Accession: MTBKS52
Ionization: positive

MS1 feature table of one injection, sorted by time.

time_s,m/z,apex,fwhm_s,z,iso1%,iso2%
862,244.891,1.2e1,5,-,-,-
862,702.520,1.0e1,3,-,-,-
862,102.124,8.1e0,7,-,-,-
862,153.953,6.1e0,4,-,-,-
862,540.541,7.1e0,4,-,-,-
863,510.489,1.0e1,3,-,-,-
863,109.518,5.1e0,5,-,-,-
863,466.266,3.7e1,7,-,-,-
863,449.253,1.6e1,3,-,-,-
863,552.547,1.3e1,4,-,-,-
863,291.107,7.1e0,7,-,-,-
863,100.957,7.1e0,11,-,-,-
863,580.612,4.1e0,4,-,-,-
864,101.011,1.1e1,3,-,-,-
864,101.073,2.2e1,10,-,-,-
864,687.130,9.1e0,6,-,-,-
864,614.515,8.1e0,4,-,-,-
864,580.221,7.1e0,6,-,-,-
864,110.523,6.1e0,2,-,-,-
864,224.985,5.1e0,6,-,-,-
865,293.888,8.1e0,2,-,-,-
866,641.098,1.0e1,5,-,-,-
866,282.911,6.9e0,3,-,-,-
866,241.886,2.8e1,11,-,-,-
866,115.969,2.0e1,8,-,-,-
866,158.962,1.9e1,4,-,-,-
866,156.992,1.4e1,2,-,-,-
866,128.948,5.1e0,7,-,-,-
866,180.967,4.1e0,7,-,-,-
867,338.336,9.1e0,5,-,-,-
867,114.080,6.1e0,5,-,-,-
868,186.981,3.8e1,15,-,-,-
868,145.957,3.0e1,14,-,-,-
868,302.979,1.1e1,3,-,-,-
868,715.182,8.1e0,5,-,-,-
869,658.502,1.1e1,3,-,-,-
869,137.966,6.1e0,5,-,-,-
869,449.262,1.2e1,5,-,-,-
869,663.451,9.1e0,4,-,-,-
869,539.528,5.1e0,7,-,-,-
869,160.984,5.1e0,4,-,-,-
870,367.189,1.1e1,5,-,-,-
870,494.809,9.1e0,6,-,-,-
870,590.553,7.1e0,6,-,-,-
870,646.565,3.0e0,3,-,-,-
871,632.607,6.1e0,3,-,-,-
871,466.273,3.7e1,3,-,-,-
871,113.964,1.5e1,7,-,-,-
871,101.507,1.3e1,5,-,-,-
871,450.263,6.1e0,4,-,-,-
872,100.014,2.0e1,6,-,-,-
872,101.011,1.4e1,8,-,-,-
872,114.015,1.2e1,7,-,-,-
872,115.966,2.8e1,11,-,-,-
872,286.912,1.8e1,5,-,-,-
872,158.969,1.3e1,4,-,-,-
872,291.612,1.0e1,5,-,-,-
872,531.388,9.1e0,6,-,-,-
872,664.672,9.1e0,3,-,-,-
872,624.637,8.1e0,7,-,-,-
872,580.199,5.1e0,5,-,-,-
873,541.198,3.3e1,12,-,-,-
873,215.885,3.0e0,5,-,-,-
873,528.529,6.1e0,2,-,-,-
874,112.142,4.1e0,3,-,-,-
874,156.990,9.2e0,5,-,-,-
874,464.425,7.7e0,6,-,-,-
874,111.921,5.1e0,5,-,-,-
875,182.965,3.4e1,5,-,-,-
875,112.517,3.9e1,48,-,-,-
875,256.265,3.2e1,5,-,-,-
875,101.073,2.9e1,9,-,-,-
875,182.197,6.1e0,3,-,-,-
876,505.253,3.9e1,12,-,-,-
876,270.602,1.1e1,4,-,-,-
876,102.089,3.0e0,6,-,-,-
876,101.511,1.4e1,3,-,-,-
876,128.955,6.1e0,4,-,-,-
876,538.188,4.1e0,3,-,-,-
877,165.991,1.8e1,6,-,-,-
877,536.190,9.1e0,4,-,-,-
877,522.512,9.1e0,3,-,-,-
877,588.531,8.1e0,5,-,-,-
877,185.990,8.1e0,10,-,-,-
877,270.101,3.3e1,9,-,-,-
878,526.439,1.1e1,7,-,-,-
878,548.490,9.1e0,4,-,-,-
878,604.584,7.1e0,5,-,-,-
879,101.508,1.2e1,3,-,-,-
879,112.870,4.1e0,3,-,-,-
879,137.973,7.1e0,4,-,-,-
879,250.865,6.1e0,5,-,-,-
880,114.015,1.6e1,3,-,-,-
880,422.390,1.3e1,4,-,-,-
880,127.965,3.1e0,4,-,-,-
880,102.089,3.0e0,6,-,-,-
880,408.345,6.1e0,3,-,-,-
881,467.273,1.6e1,5,-,-,-
881,338.340,1.3e1,7,-,-,-
881,286.903,1.8e1,7,-,-,-
881,659.305,1.6e1,4,-,-,-
881,639.137,1.5e1,6,-,-,-
881,149.025,8.1e0,5,-,-,-
881,507.479,7.1e0,4,-,-,-
882,112.520,2.8e1,7,-,-,-
882,578.185,8.1e0,3,-,-,-
882,634.618,5.1e0,4,-,-,-
882,565.549,8.1e0,3,-,-,-
882,490.430,6.1e0,3,-,-,-
882,182.185,6.1e0,4,-,-,-
882,593.588,6.1e0,4,-,-,-
883,616.565,8.3e0,5,-,-,-
883,293.889,6.1e0,3,-,-,-
883,391.278,5.1e0,4,-,-,-
883,518.464,1.0e1,3,-,-,-
883,581.582,7.1e0,3,-,-,-
883,530.471,7.1e0,4,-,-,-
884,284.916,2.7e1,4,-,-,-
884,620.614,1.3e1,4,-,-,-
884,524.519,1.0e1,3,-,-,-
884,101.965,9.1e0,3,-,-,-
884,448.254,3.1e1,7,-,-,-
884,538.529,1.4e1,3,-,-,-
884,487.362,7.1e0,3,-,-,-
884,551.508,5.1e0,5,-,-,-
884,417.751,3.0e0,4,-,-,-
885,271.095,1.9e1,5,-,-,-
885,156.987,9.8e0,4,-,-,-
885,113.971,8.1e0,4,-,-,-
885,144.982,2.1e1,5,-,-,-
885,639.123,1.5e1,3,-,-,-
885,246.886,1.0e1,4,-,-,-
885,101.007,9.0e0,6,-,-,-
885,172.995,4.1e0,4,-,-,-
886,142.993,2.4e1,5,-,-,-
886,485.290,1.2e1,5,-,-,-
886,182.188,1.0e1,4,-,-,-
886,610.637,9.1e0,3,-,-,-
886,586.533,8.1e0,4,-,-,-
886,101.509,1.3e1,5,-,-,-
886,659.279,7.1e0,5,-,-,-
886,523.505,6.1e0,5,-,-,-
887,270.097,3.2e1,7,-,-,-
887,506.479,1.7e1,5,-,-,-
887,580.590,1.5e1,4,-,-,-
887,257.923,3.0e0,4,-,-,-
888,520.489,1.4e1,9,-,-,-
888,574.538,1.1e1,5,-,-,-
888,286.912,2.4e1,7,-,-,-
888,562.545,1.1e1,7,-,-,-
888,188.979,9.1e0,2,-,-,-
889,142.989,2.3e1,11,-,-,-
889,270.281,8.1e0,4,-,-,-
889,178.990,6.1e0,7,-,-,-
889,549.503,5.1e0,5,-,-,-
889,165.991,1.7e1,4,-,-,-
890,637.308,2.2e1,5,-,-,-
890,619.603,1.2e1,4,-,-,-
890,161.973,7.7e0,4,-,-,-
890,510.502,1.5e1,4,-,-,-
890,506.236,9.1e0,4,-,-,-
891,101.507,1.5e1,3,-,-,-
891,137.967,9.1e0,5,-,-,-
891,610.651,1.2e1,3,-,-,-
891,576.540,1.1e1,5,-,-,-
891,617.592,5.1e0,4,-,-,-
892,622.628,1.6e1,9,-,-,-
892,525.503,1.1e1,7,-,-,-
892,314.911,6.1e0,6,-,-,-
892,313.271,3.0e1,10,-,-,-
892,634.617,1.3e1,5,-,-,-
892,113.515,1.0e1,6,-,-,-
893,550.530,1.7e1,7,-,-,-
893,456.457,5.1e0,3,-,-,-
893,142.992,2.7e1,4,-,-,-
893,540.545,1.5e1,3,-,-,-
894,245.879,3.8e1,15,-,-,-
894,628.624,6.1e0,5,-,-,-
895,223.988,3.9e1,5,-,-,-
895,505.254,3.4e1,7,-,-,-
895,507.273,1.9e1,8,-,-,-
895,616.569,1.1e1,4,-,-,-
895,521.487,9.1e0,3,-,-,-
895,302.892,7.1e0,7,-,-,-
895,141.958,2.7e1,4,-,-,-
895,631.604,1.2e1,4,-,-,-
895,449.256,1.2e1,4,-,-,-
895,112.085,9.1e0,5,-,-,-
896,506.459,1.4e1,6,-,-,-
896,510.493,1.4e1,4,-,-,-
896,592.575,1.3e1,3,-,-,-
896,644.607,1.1e1,5,-,-,-
896,145.955,4.0e1,7,-,-,-
896,244.891,2.0e1,9,-,-,-
897,114.016,1.8e1,5,-,-,-
897,606.597,1.8e1,5,1,39,-
897,602.571,1.4e1,4,-,-,-
897,537.513,8.1e0,6,-,-,-
897,161.974,7.1e0,3,-,-,-
897,178.987,5.1e0,3,-,-,-
